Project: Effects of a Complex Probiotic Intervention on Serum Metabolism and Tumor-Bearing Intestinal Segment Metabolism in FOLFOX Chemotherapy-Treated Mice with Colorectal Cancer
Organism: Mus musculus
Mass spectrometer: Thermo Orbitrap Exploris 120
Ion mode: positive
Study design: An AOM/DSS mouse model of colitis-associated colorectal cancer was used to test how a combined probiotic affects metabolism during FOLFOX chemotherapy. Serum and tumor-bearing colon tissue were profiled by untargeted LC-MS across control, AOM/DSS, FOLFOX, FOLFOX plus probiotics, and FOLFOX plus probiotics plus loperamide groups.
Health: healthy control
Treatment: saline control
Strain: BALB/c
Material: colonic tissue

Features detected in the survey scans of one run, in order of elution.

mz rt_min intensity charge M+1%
306.159 3.53 2.5e5 - -
158.092 3.53 2.4e5 - -
358.197 3.53 2.4e5 - -
359.091 3.54 3.1e6 - -
213.022 3.54 1.7e6 - -
101.071 3.54 1.6e6 - -
273.043 3.54 1.4e6 - -
431.128 3.54 1.3e6 - -
204.003 3.54 1.2e6 - -
527.143 3.54 9.8e5 - -
381.073 3.54 8.7e5 - -
224.068 3.54 7.1e5 - -
207.014 3.54 6.9e5 - -
184.073 3.54 5.8e5 - -
709.345 3.54 5.6e5 1 36
260.124 3.54 5.2e5 - -
128.071 3.54 4.3e5 - -
385.256 3.54 4.1e5 - -
521.283 3.54 3.9e5 - -
444.069 3.54 3.5e5 - -
298.000 3.54 3.3e5 - -
276.018 3.54 3.3e5 - -
210.113 3.54 3.1e5 - -
284.135 3.54 3.0e5 - -
231.109 3.54 2.5e5 - -
88.021 3.54 2.5e5 - -
363.181 3.54 2.3e5 - -
151.048 3.54 2.3e5 - -
88.047 3.55 1.2e6 - -
294.050 3.55 8.4e5 - -
185.032 3.55 7.5e5 - -
203.150 3.55 5.3e5 - -
105.068 3.55 4.4e5 - -
80.049 3.55 4.2e5 - -
486.116 3.55 3.7e5 - -
424.029 3.55 2.9e5 - -
150.014 3.56 1.8e6 - -
318.065 3.56 1.5e6 - -
277.038 3.56 8.0e5 - -
345.076 3.56 7.6e5 - -
146.117 3.56 5.8e5 - -
340.047 3.56 5.8e5 - -
109.102 3.56 5.2e5 - -
359.204 3.56 4.5e5 - -
88.039 3.56 3.6e5 - -
299.020 3.56 3.6e5 - -
255.978 3.56 3.2e5 - -
84.081 3.56 3.1e5 - -
444.256 3.56 3.1e5 - -
513.127 3.56 2.5e5 - -
177.025 3.57 2.8e6 - -
267.134 3.57 2.7e6 - -
83.060 3.57 2.3e6 - -
258.110 3.57 2.1e6 - -
255.097 3.57 1.6e6 - -
276.155 3.57 1.2e6 - -
247.129 3.57 8.6e5 - -
304.049 3.57 6.9e5 - -
97.076 3.57 6.5e5 - -
107.967 3.57 5.3e5 - -
232.017 3.57 4.9e5 - -
209.128 3.57 4.5e5 - -
288.228 3.57 4.4e5 - -
123.055 3.57 3.9e5 - -
88.112 3.57 3.8e5 - -
261.119 3.57 3.7e5 - -
87.055 3.57 3.4e5 - -
206.152 3.57 3.3e5 - -
202.144 3.57 3.3e5 - -
205.118 3.57 2.9e5 - -
310.176 3.57 2.9e5 - -
319.198 3.57 2.8e5 - -
253.999 3.57 2.8e5 - -
90.091 3.57 2.8e5 - -
171.995 3.57 2.6e5 - -
102.128 3.57 2.2e5 - -
745.420 3.59 2.9e6 1 39
283.083 3.59 2.2e6 - -
244.075 3.59 1.9e6 - -
231.170 3.59 1.9e6 - -
262.128 3.59 1.7e6 - -
261.101 3.59 1.2e6 - -
304.198 3.59 9.6e5 - -
213.098 3.59 9.1e5 - -
299.057 3.59 7.8e5 - -
203.114 3.59 7.5e5 - -
174.112 3.59 7.2e5 - -
218.150 3.59 5.8e5 - -
184.133 3.59 5.5e5 - -
95.060 3.59 4.7e5 - -
131.081 3.59 4.7e5 - -
145.097 3.59 3.7e5 - -
347.204 3.59 3.2e5 - -
257.161 3.59 2.7e5 - -
243.012 3.60 1.4e6 - -
199.048 3.60 9.1e5 - -
221.030 3.60 6.7e5 - -
337.981 3.60 3.6e5 - -
272.126 3.60 3.0e5 - -
238.999 3.60 2.8e5 - -
